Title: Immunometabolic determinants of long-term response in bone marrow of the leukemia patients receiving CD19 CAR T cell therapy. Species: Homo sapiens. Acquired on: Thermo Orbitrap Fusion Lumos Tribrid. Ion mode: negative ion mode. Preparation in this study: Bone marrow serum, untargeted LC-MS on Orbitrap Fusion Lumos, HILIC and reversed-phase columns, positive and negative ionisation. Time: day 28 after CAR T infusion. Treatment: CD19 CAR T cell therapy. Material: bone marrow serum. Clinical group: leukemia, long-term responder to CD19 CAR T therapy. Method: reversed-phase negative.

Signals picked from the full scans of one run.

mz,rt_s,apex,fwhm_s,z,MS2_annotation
248.9604,102,4.3e6,5,1,
198.9364,103,3.7e6,8,-,
235.9262,104,1.6e6,7,1,
121.0444,106,3.0e7,2,-,
197.8080,106,3.9e6,10,-,
195.8110,106,3.2e6,10,1,
112.9856,107,6.0e7,2,-,
199.8050,107,1.9e6,10,1,
228.9771,107,2.6e6,6,1,
265.0781,108,9.8e6,4,1,
296.0077,108,4.5e6,4,-,
305.0235,108,3.9e6,4,1,
281.8860,108,3.8e6,4,1,
245.9093,108,2.3e6,5,1,
121.0443,109,1.1e8,4,1,
120.0385,109,2.2e6,4,-,
327.0055,109,1.8e6,4,1,
240.9939,109,2.0e6,5,1,
117.0193,110,2.6e6,4,1,
116.9285,112,4.2e6,27,-,
112.9857,113,7.1e6,4,-,
284.0254,113,2.1e6,3,1,
197.8081,117,2.7e6,7,-,
195.8111,117,2.3e6,7,-,
260.0234,121,1.5e6,6,1,
284.0254,124,4.1e6,5,1,
289.9820,124,1.4e6,5,1,
197.8081,130,1.6e6,16,1,
210.9727,156,1.4e6,6,1,
115.0401,242,1.7e6,12,1,
319.0132,250,3.0e6,8,1,
318.0102,250,2.6e6,8,-,
165.0751,250,1.6e6,6,1,
164.0718,250,1.5e6,6,-,
198.9364,295,1.0e7,94,-,
170.9416,295,1.7e6,95,-,
172.9373,295,1.4e6,219,1,
184.0618,327,1.7e6,3,1,C8H10NO4-
194.0460,329,2.5e6,3,1,4-Hydroxyhippuric acid; C9H9NO4 [M-H]-
216.9812,341,1.6e6,5,1,C7H5O6S-
117.0557,343,9.1e6,3,1,C5H9O3-
195.0524,344,2.9e6,2,1,C7H7N4O3-
964.3261,345,1.6e6,3,1,
203.0824,346,2.8e7,2,1,C11H11N2O2-
470.6686,346,2.2e7,2,2,
942.3438,346,1.7e7,3,1,
429.1544,346,6.4e6,2,1,C22H22N4NaO4-
271.0698,346,4.3e6,3,1,C12H12N2NaO4-
481.6594,346,4.3e6,2,2,
357.0207,346,4.2e6,3,1,
515.1051,346,3.0e6,2,1,
407.1726,346,2.6e6,2,1,C22H23N4O4-
501.6325,346,2.6e6,3,2,
673.1901,346,2.2e6,2,1,
145.0506,346,2.2e6,3,1,C6H9O4-
179.0575,352,6.0e6,2,1,
181.0507,352,5.1e6,3,1,
188.9864,354,3.8e6,4,1,C6H5O5S-
186.0773,354,4.1e6,3,1,C8H12NO4-
259.1299,361,1.4e6,3,1,gamma-Glutamylleucine; C11H20N2O5 [M-H]-
112.9857,366,3.2e6,3,-,
261.1343,374,2.6e6,3,1,C12H21O6-
172.9914,380,1.8e6,4,1,
178.0510,383,8.8e6,3,1,C9H8NO3-
129.0557,383,3.0e7,3,1,C6H9O3-
130.0590,383,2.1e6,3,1,
197.0432,383,1.6e6,4,1,
282.9938,383,1.5e6,4,1,
731.3174,384,3.4e6,3,2,
263.1036,386,5.7e7,3,1,C13H16N2O4 [M-H]-
145.0619,386,3.8e6,2,1,
331.0913,386,2.9e6,3,1,C13H16N2O4 [M-H+HCOONa]-
549.1969,386,1.8e6,2,-,C26H30N4NaO8-
170.0823,387,3.1e6,2,1,
806.8190,390,3.3e6,3,2,
771.3003,392,2.4e6,3,2,
544.2033,396,4.5e6,3,2,
1089.4134,396,2.2e6,3,1,
129.0556,397,4.9e7,3,1,
281.1005,397,2.4e6,3,1,
197.0432,397,2.3e6,4,1,
282.9938,397,1.7e6,4,1,
203.0020,397,1.6e6,3,1,
259.1186,398,1.9e6,3,1,C12H19O6-
212.0022,399,7.6e7,4,1,C8H6NO4S-
446.9940,399,3.9e6,3,1,
279.9896,399,1.5e6,4,-,
311.1402,400,6.7e6,2,1,C18H19N2O3-
595.7533,401,1.8e6,2,2,
653.2671,405,4.3e6,3,2,
283.0822,411,6.9e6,2,1,
173.0819,411,3.3e6,3,1,C8H13O4-
235.9261,411,3.2e6,93,-,
728.7686,414,1.5e6,2,2,
212.0022,417,2.8e6,3,1,
287.1499,417,1.1e7,3,1,C14H23O6-
309.1322,417,1.4e6,3,1,
174.9561,420,1.9e6,42,-,CH3O8S-
153.0193,422,2.6e6,7,1,
661.2539,422,9.4e6,2,2,
255.0874,422,3.4e6,2,1,C12H15O6-
204.0665,425,8.9e6,3,1,
285.1342,425,3.6e6,2,1,C14H21O6-
171.0663,425,1.4e6,5,1,C8H11O4-
696.7721,426,7.2e6,2,-,
697.2649,429,7.2e6,3,2,
203.0019,431,2.8e6,4,1,C7H7O5S-
617.7379,433,4.6e7,2,2,
1236.4810,433,7.9e6,2,1,
628.7284,433,5.1e6,2,2,
648.7018,433,1.5e6,2,2,
245.1394,437,3.9e6,2,1,C12H21O5-
589.3036,437,3.1e6,2,1,
187.0974,437,4.7e6,3,1,C9H15O4-
477.1041,438,3.1e6,2,1,C22H21O12-
631.1888,439,2.8e6,3,1,
325.0964,440,2.1e6,4,1,C12H21O8S-
187.0069,441,5.2e8,4,1,C7H7O4S-
397.0035,441,1.2e7,4,1,C14H14NaO8S2-
107.0502,441,7.9e6,4,1,C7H7O-
254.9945,441,1.6e6,6,1,
382.0680,442,5.3e6,2,1,
229.9967,442,2.7e6,2,-,
541.2656,443,3.3e6,3,1,C27H41O11-
243.1238,444,2.8e6,4,1,C12H19O5-
352.0574,447,2.4e6,3,1,4'-O-Demethyl pantoprazole sulfide; C15H13F2N3O3S [M-H]-
631.1887,448,4.5e6,6,1,
199.0976,450,1.7e6,2,-,
539.2500,451,3.3e6,2,1,C27H39O11-
462.1773,455,2.0e6,3,1,C23H28NO9-
525.2704,457,2.1e6,3,1,C27H41O10-
174.9561,458,1.9e6,73,-,CH3O8S-
261.0150,461,1.3e7,2,1,
541.2655,461,3.7e6,2,1,
201.1132,462,4.2e6,3,1,C10H17O4-
539.2499,462,1.7e6,3,1,C27H39O11-
441.1769,465,1.1e7,3,1,C21H29O10-
624.3395,467,2.2e6,3,1,C32H50NO11-
407.2078,468,2.0e6,3,1,Hydrocortisone; C21H30O5 [M+HCOO]-
455.1560,468,8.9e7,2,1,C21H27O11-
477.1378,468,7.5e6,2,1,C21H26NaO11-
527.2135,470,7.3e6,2,1,C25H35O12-
398.0627,471,1.1e7,2,1,C16H14F2N3O5S-
441.1769,471,7.8e6,3,1,C21H29O10-
583.2563,471,6.3e6,2,1,
624.3394,472,1.7e6,3,1,C32H50NO11-
269.1393,474,3.2e6,3,1,C14H21O5-
505.2656,475,3.4e6,2,1,C24H41O11-
441.1770,477,4.7e6,5,1,C21H29O10-
415.1978,477,1.6e6,3,1,C20H31O9-
175.0248,478,1.6e6,3,-,C6H7O6-
455.1561,480,1.3e8,5,1,C21H27O11-
477.1379,480,1.3e7,5,1,C21H26NaO11-
555.0808,480,2.2e6,5,1,
911.3193,480,1.7e6,4,1,
521.1334,481,3.0e6,5,1,
508.0674,481,2.0e6,4,1,
583.3126,482,1.6e6,3,1,
515.2861,484,9.5e6,3,1,C26H43O10-
271.1550,486,2.1e7,2,1,C14H23O5-
293.1372,486,2.2e6,2,1,C14H22NaO5-
227.1653,486,2.0e6,2,1,
427.1976,487,1.4e6,4,1,C21H31O9-
558.2740,489,3.9e6,2,1,C27H44NO9S-
514.2842,489,2.8e6,2,-,C26H44NO7S-
415.1800,489,1.6e6,2,-,
565.3017,490,3.7e6,4,1,C30H45O10-
613.3598,491,5.9e6,3,1,C32H53O11-
285.2070,491,1.5e6,2,-,
242.1762,492,6.7e6,2,1,C13H24NO3-
353.1606,494,6.5e6,2,1,C18H25O7-
567.3175,494,4.6e6,3,1,
624.3395,494,3.1e6,3,1,C32H50NO11-
245.0489,496,9.9e6,4,1,C10H13O5S-
279.0071,496,1.8e6,5,-,
511.2912,497,6.8e6,2,1,C27H43O9-
464.3018,498,6.6e6,2,1,
448.3072,499,1.1e7,2,1,
523.3155,500,1.9e6,5,1,C24H48N2O8P-
641.3549,500,1.9e6,3,1,
492.3333,501,1.6e6,3,-,C28H46NO6-
239.0925,501,1.4e7,3,1,C12H15O5-
246.9811,501,4.3e6,5,1,
195.1026,501,2.0e6,3,-,
875.3547,503,3.5e7,2,1,
229.1445,503,3.7e6,3,1,
943.3422,503,1.8e6,2,1,
627.3757,504,4.0e6,4,1,
241.1445,504,7.8e6,2,1,
641.3549,504,2.3e6,2,1,
539.2501,504,1.7e6,2,1,C27H39O11-
264.9914,505,3.3e6,5,1,
513.2704,506,3.6e6,4,1,C26H41O10-
514.3021,507,4.0e6,3,1,C26H44NO9-
455.2289,507,1.5e6,2,-,C23H35O9-
296.9980,508,2.8e6,4,-,
157.0870,509,2.7e6,5,1,C8H13O3-
497.2758,510,3.2e6,5,1,C26H41O9-
611.3805,510,1.8e6,3,1,C33H55O10-
581.2408,511,2.5e6,2,1,
